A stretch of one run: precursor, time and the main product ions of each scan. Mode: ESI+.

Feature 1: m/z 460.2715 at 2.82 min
BIG PEAKS (>40%): 107.091 / 119.092 / 135.086
MID-SIZE PEAKS (10-40%): 91.061 / 119.065 / 120.095
SMALL PEAKS (<10%): 79.060 / 83.058 / 105.076 / 415.210

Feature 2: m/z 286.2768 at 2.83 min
BIG PEAKS (>40%): 184.079 / 268.265
MID-SIZE PEAKS (10-40%): 81.077 / 82.074 / 95.091 / 104.114 / 118.926 / 190.968 / 240.272 / 269.273

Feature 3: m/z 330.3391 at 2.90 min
BIG PEAKS (>40%): 330.339
MID-SIZE PEAKS (10-40%): 88.085 / 310.313 / 312.327
SMALL PEAKS (<10%): 83.093 / 86.067 / 100.082 / 106.093 / 172.958 / 328.324

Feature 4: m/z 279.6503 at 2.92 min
BIG PEAKS (>40%): 86.104 / 104.113 / 125.005 / 136.937 / 154.946 / 172.956 / 184.077 / 190.967 / 216.984
MID-SIZE PEAKS (10-40%): 198.972

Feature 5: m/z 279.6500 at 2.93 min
BIG PEAKS (>40%): 86.103 / 104.113 / 125.005 / 136.937 / 154.947 / 172.957 / 184.078 / 190.967 / 216.981
MID-SIZE PEAKS (10-40%): 98.991

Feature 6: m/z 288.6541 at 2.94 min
BIG PEAKS (>40%): 86.103 / 104.113 / 136.936 / 154.947 / 172.958 / 184.078 / 190.967
MID-SIZE PEAKS (10-40%): 125.006 / 216.983 / 228.983

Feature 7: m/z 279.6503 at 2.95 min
BIG PEAKS (>40%): 86.105 / 104.113 / 136.938 / 154.947 / 172.956 / 184.076 / 190.968
MID-SIZE PEAKS (10-40%): 81.078 / 112.997 / 131.007

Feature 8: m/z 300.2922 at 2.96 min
BIG PEAKS (>40%): 79.062 / 83.093 / 91.062 / 104.114 / 252.275 / 282.283 / 284.295
MID-SIZE PEAKS (10-40%): 81.078 / 172.956 / 184.075

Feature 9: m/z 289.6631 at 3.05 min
BIG PEAKS (>40%): 104.114 / 125.006 / 136.936 / 154.948 / 172.957 / 184.078 / 190.966
MID-SIZE PEAKS (10-40%): 118.927 / 208.938 / 216.980

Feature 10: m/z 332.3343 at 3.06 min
BIG PEAKS (>40%): 91.062
MID-SIZE PEAKS (10-40%): 240.273 / 332.334
SMALL PEAKS (<10%): 92.065 / 241.275

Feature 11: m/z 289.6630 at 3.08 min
BIG PEAKS (>40%): 104.114 / 125.006 / 136.937 / 154.946 / 172.955 / 184.080 / 190.965
MID-SIZE PEAKS (10-40%): 81.078 / 86.103 / 105.077

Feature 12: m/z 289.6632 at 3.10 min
BIG PEAKS (>40%): 104.114 / 136.936 / 154.946 / 172.958 / 184.077 / 190.966
MID-SIZE PEAKS (10-40%): 86.105 / 180.961 / 192.964 / 216.981

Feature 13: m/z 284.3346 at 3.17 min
BIG PEAKS (>40%): 284.334
MID-SIZE PEAKS (10-40%): 91.064 / 104.112 / 118.927 / 136.936 / 154.944 / 172.962 / 190.972
SMALL PEAKS (<10%): 190.936 / 219.989

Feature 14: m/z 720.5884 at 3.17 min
BIG PEAKS (>40%): 184.078
MID-SIZE PEAKS (10-40%): 86.104 / 125.005
SMALL PEAKS (<10%): 104.114 / 185.082 / 720.587

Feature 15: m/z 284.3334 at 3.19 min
BIG PEAKS (>40%): 190.965 / 284.335
MID-SIZE PEAKS (10-40%): 104.110 / 118.926 / 136.936 / 154.948 / 166.991 / 172.956 / 210.969 / 268.270

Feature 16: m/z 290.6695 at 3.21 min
BIG PEAKS (>40%): 86.107 / 135.001 / 156.978 / 174.991 / 190.966 / 215.960 / 216.980
MID-SIZE PEAKS (10-40%): 94.039 / 154.944 / 159.005

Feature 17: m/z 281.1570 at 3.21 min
BIG PEAKS (>40%): 136.937 / 154.948 / 172.957 / 190.967
MID-SIZE PEAKS (10-40%): 104.114 / 118.927 / 184.076 / 210.969 / 216.982 / 228.983

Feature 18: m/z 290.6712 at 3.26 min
BIG PEAKS (>40%): 86.105 / 125.007 / 136.934 / 154.947 / 172.957 / 184.073 / 190.965
MID-SIZE PEAKS (10-40%): 104.113 / 198.972 / 228.980

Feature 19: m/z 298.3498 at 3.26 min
BIG PEAKS (>40%): 86.102 / 136.936 / 154.945 / 172.957 / 190.968 / 298.349
MID-SIZE PEAKS (10-40%): 95.096 / 104.116 / 184.078 / 216.982

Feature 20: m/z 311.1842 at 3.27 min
BIG PEAKS (>40%): 86.104 / 104.114 / 136.936 / 184.075 / 190.966 / 199.940
MID-SIZE PEAKS (10-40%): 105.079 / 173.925 / 188.931 / 216.942

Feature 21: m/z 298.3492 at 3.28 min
BIG PEAKS (>40%): 104.114 / 136.938 / 154.946 / 172.954 / 190.969
MID-SIZE PEAKS (10-40%): 83.095 / 118.928 / 210.969 / 282.282 / 298.349

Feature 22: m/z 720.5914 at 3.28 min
BIG PEAKS (>40%): 184.078
MID-SIZE PEAKS (10-40%): 86.104 / 125.006
SMALL PEAKS (<10%): 185.079

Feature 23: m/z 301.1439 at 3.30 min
BIG PEAKS (>40%): 86.105 / 104.112 / 136.936 / 154.946 / 172.958 / 184.076 / 190.967 / 210.971
MID-SIZE PEAKS (10-40%): 113.000 / 162.952

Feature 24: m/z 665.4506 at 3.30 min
BIG PEAKS (>40%): 184.078
MID-SIZE PEAKS (10-40%): 86.104 / 125.005
SMALL PEAKS (<10%): 87.108 / 104.116 / 185.082

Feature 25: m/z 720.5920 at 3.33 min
BIG PEAKS (>40%): 184.078
MID-SIZE PEAKS (10-40%): 86.104 / 125.006
SMALL PEAKS (<10%): 185.081

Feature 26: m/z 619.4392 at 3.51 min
BIG PEAKS (>40%): 619.439
MID-SIZE PEAKS (10-40%): 86.104 / 125.005 / 184.077
SMALL PEAKS (<10%): 81.079 / 95.091 / 105.077 / 165.098 / 243.941 / 322.273

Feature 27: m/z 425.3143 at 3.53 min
BIG PEAKS (>40%): 86.103 / 154.948 / 180.963 / 184.075 / 216.982
MID-SIZE PEAKS (10-40%): 136.935 / 190.966 / 198.969 / 264.271 / 416.308

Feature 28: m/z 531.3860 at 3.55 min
BIG PEAKS (>40%): 531.388
MID-SIZE PEAKS (10-40%): 184.076
SMALL PEAKS (<10%): 86.102 / 154.949 / 173.052 / 198.972 / 216.984 / 279.930 / 389.273 / 423.830

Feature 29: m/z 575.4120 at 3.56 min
BIG PEAKS (>40%): 575.414
MID-SIZE PEAKS (10-40%): 86.106 / 104.114 / 163.021 / 184.076
SMALL PEAKS (<10%): 95.091 / 97.108 / 105.076 / 125.005 / 480.806

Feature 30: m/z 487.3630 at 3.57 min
BIG PEAKS (>40%): 487.360
MID-SIZE PEAKS (10-40%): 86.105
SMALL PEAKS (<10%): 81.078 / 95.093 / 98.987 / 125.005 / 136.937 / 172.958 / 229.089 / 313.281

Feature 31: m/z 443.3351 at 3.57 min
BIG PEAKS (>40%): 443.335
MID-SIZE PEAKS (10-40%): 86.103
SMALL PEAKS (<10%): 102.102 / 136.940 / 154.947 / 163.026 / 184.082 / 192.959 / 216.983 / 340.870

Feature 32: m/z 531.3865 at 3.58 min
BIG PEAKS (>40%): 531.389
MID-SIZE PEAKS (10-40%): 81.077 / 95.091 / 104.113 / 389.317
SMALL PEAKS (<10%): 154.937 / 162.952 / 172.958 / 274.160 / 419.230

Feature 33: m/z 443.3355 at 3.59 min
BIG PEAKS (>40%): 443.335
MID-SIZE PEAKS (10-40%): 190.968
SMALL PEAKS (<10%): 91.066 / 136.935 / 137.004 / 154.944 / 184.080 / 271.065 / 331.220 / 339.219

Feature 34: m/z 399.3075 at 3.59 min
BIG PEAKS (>40%): 399.310
MID-SIZE PEAKS (10-40%): 86.103 / 104.113 / 125.007 / 180.959 / 184.079 / 313.207 / 331.218 / 337.210 / 380.275

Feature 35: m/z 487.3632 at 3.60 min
BIG PEAKS (>40%): 487.362
MID-SIZE PEAKS (10-40%): 98.996
SMALL PEAKS (<10%): 91.062 / 154.949 / 200.224 / 226.937 / 252.016 / 291.029 / 313.291 / 397.889

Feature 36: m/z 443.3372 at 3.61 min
BIG PEAKS (>40%): 443.338
MID-SIZE PEAKS (10-40%): 86.104 / 190.966 / 198.975
SMALL PEAKS (<10%): 98.989 / 117.000 / 154.947 / 167.004 / 172.957 / 228.954

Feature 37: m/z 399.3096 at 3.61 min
BIG PEAKS (>40%): 86.104 / 399.309
MID-SIZE PEAKS (10-40%): 98.991 / 125.008 / 163.019 / 184.077 / 198.968 / 216.986 / 313.210 / 331.220

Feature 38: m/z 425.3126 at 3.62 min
BIG PEAKS (>40%): 86.102 / 154.945 / 172.958 / 184.077 / 190.966 / 198.973 / 216.981 / 425.317
MID-SIZE PEAKS (10-40%): 136.935 / 162.953

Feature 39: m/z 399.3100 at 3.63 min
BIG PEAKS (>40%): 86.104 / 111.012 / 129.024 / 139.008 / 399.311
MID-SIZE PEAKS (10-40%): 104.114 / 136.934 / 190.973 / 331.193 / 331.221

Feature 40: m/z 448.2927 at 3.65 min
BIG PEAKS (>40%): 111.015 / 129.023
MID-SIZE PEAKS (10-40%): 86.103 / 98.992 / 139.008 / 157.020 / 185.084 / 190.962 / 198.971 / 216.980

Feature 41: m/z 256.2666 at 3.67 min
BIG PEAKS (>40%): 256.267
MID-SIZE PEAKS (10-40%): 88.084
SMALL PEAKS (<10%): 95.094 / 99.018 / 106.082 / 128.112 / 138.041 / 189.873 / 217.930 / 252.966

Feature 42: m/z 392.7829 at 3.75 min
BIG PEAKS (>40%): 86.104 / 172.959 / 216.985
MID-SIZE PEAKS (10-40%): 98.991 / 125.007 / 136.936 / 190.967 / 198.972 / 331.221 / 337.214

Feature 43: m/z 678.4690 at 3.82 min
BIG PEAKS (>40%): 184.077
MID-SIZE PEAKS (10-40%): 86.103 / 125.006
SMALL PEAKS (<10%): 81.076 / 87.106 / 95.093 / 104.114 / 136.937 / 185.082 / 214.966

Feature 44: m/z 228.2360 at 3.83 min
BIG PEAKS (>40%): 228.234
MID-SIZE PEAKS (10-40%): 84.087 / 91.060 / 105.053 / 118.947 / 118.973 / 149.016 / 178.847 / 184.123 / 194.911

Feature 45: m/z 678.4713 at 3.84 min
BIG PEAKS (>40%): 184.078
MID-SIZE PEAKS (10-40%): 86.103 / 125.005
SMALL PEAKS (<10%): 81.075 / 109.105 / 185.079 / 264.268 / 350.300 / 368.209 / 678.468

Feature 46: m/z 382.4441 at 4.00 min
BIG PEAKS (>40%): 382.443
MID-SIZE PEAKS (10-40%): 331.222
SMALL PEAKS (<10%): 91.060 / 104.114 / 109.010 / 118.925 / 184.082 / 198.977 / 248.208 / 310.860

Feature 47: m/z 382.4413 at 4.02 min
BIG PEAKS (>40%): 382.442
MID-SIZE PEAKS (10-40%): 136.935 / 154.947 / 331.215
SMALL PEAKS (<10%): 86.104 / 104.116 / 230.125 / 295.193 / 313.210 / 332.230

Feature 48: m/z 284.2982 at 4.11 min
BIG PEAKS (>40%): 284.297
MID-SIZE PEAKS (10-40%): 79.060 / 88.084 / 92.956 / 102.101 / 136.935 / 143.135 / 190.966 / 202.906 / 223.116

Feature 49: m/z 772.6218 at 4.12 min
BIG PEAKS (>40%): 184.078
MID-SIZE PEAKS (10-40%): 86.104 / 125.006
SMALL PEAKS (<10%): 104.112 / 185.081 / 772.628

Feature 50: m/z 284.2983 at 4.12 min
BIG PEAKS (>40%): 284.298
MID-SIZE PEAKS (10-40%): 88.085 / 154.947
SMALL PEAKS (<10%): 110.965 / 117.118 / 136.937 / 144.137 / 181.142 / 239.156 / 249.942

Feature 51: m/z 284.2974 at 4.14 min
BIG PEAKS (>40%): 284.297
MID-SIZE PEAKS (10-40%): 88.082
SMALL PEAKS (<10%): 81.077 / 87.071 / 102.099 / 115.016 / 133.985 / 136.937 / 154.948 / 187.187

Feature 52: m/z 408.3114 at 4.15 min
BIG PEAKS (>40%): 86.104 / 125.004 / 184.078 / 331.217
MID-SIZE PEAKS (10-40%): 98.992 / 104.114 / 154.943 / 337.210 / 339.219 / 357.235

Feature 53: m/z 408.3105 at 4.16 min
BIG PEAKS (>40%): 86.104 / 125.006 / 184.078 / 339.223
MID-SIZE PEAKS (10-40%): 163.022 / 216.985 / 264.273 / 331.215 / 337.211 / 340.225

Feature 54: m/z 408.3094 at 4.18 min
BIG PEAKS (>40%): 86.104 / 125.006 / 147.002 / 184.079 / 264.275 / 339.221
MID-SIZE PEAKS (10-40%): 98.990 / 180.959 / 331.221 / 337.207

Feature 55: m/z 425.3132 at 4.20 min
BIG PEAKS (>40%): 154.946 / 172.957 / 180.961 / 190.966 / 198.972 / 216.982 / 425.313
MID-SIZE PEAKS (10-40%): 86.105 / 125.005 / 136.934

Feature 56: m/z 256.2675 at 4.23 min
BIG PEAKS (>40%): 256.269
MID-SIZE PEAKS (10-40%): 83.090 / 117.969 / 169.937
SMALL PEAKS (<10%): 95.092 / 119.059 / 180.175 / 212.930 / 225.107 / 252.944

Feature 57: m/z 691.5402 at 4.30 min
BIG PEAKS (>40%): 184.078
MID-SIZE PEAKS (10-40%): 86.104 / 125.006
SMALL PEAKS (<10%): 87.107 / 104.114 / 143.014 / 185.081 / 691.538

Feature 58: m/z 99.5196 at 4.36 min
BIG PEAKS (>40%): 97.017
MID-SIZE PEAKS (10-40%): 74.945 / 76.941 / 77.026 / 94.947 / 96.899 / 98.015

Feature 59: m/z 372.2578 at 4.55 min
BIG PEAKS (>40%): 180.965 / 184.079 / 190.961 / 198.971 / 216.983
MID-SIZE PEAKS (10-40%): 79.063 / 143.040 / 154.950 / 162.956 / 172.958

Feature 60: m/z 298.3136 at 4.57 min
BIG PEAKS (>40%): 298.310
MID-SIZE PEAKS (10-40%): 206.998
SMALL PEAKS (<10%): 117.968 / 118.932 / 135.972 / 158.024 / 176.944 / 198.972 / 257.262 / 296.298

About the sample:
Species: Mus musculus
MS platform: impact
Study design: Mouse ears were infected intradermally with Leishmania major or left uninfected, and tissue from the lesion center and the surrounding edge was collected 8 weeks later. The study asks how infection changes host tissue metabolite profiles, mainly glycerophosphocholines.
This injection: extract: organic (dichloromethane:methanol 3:1); treatment: Leishmania major infection; time: 8 weeks post-infection; material: ear tissue, lesion-adjacent edge or matched edge
Data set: Leishmania major ear infection Apr 2017
Keywords: cutaneous leishmaniasis, ear
MassIVE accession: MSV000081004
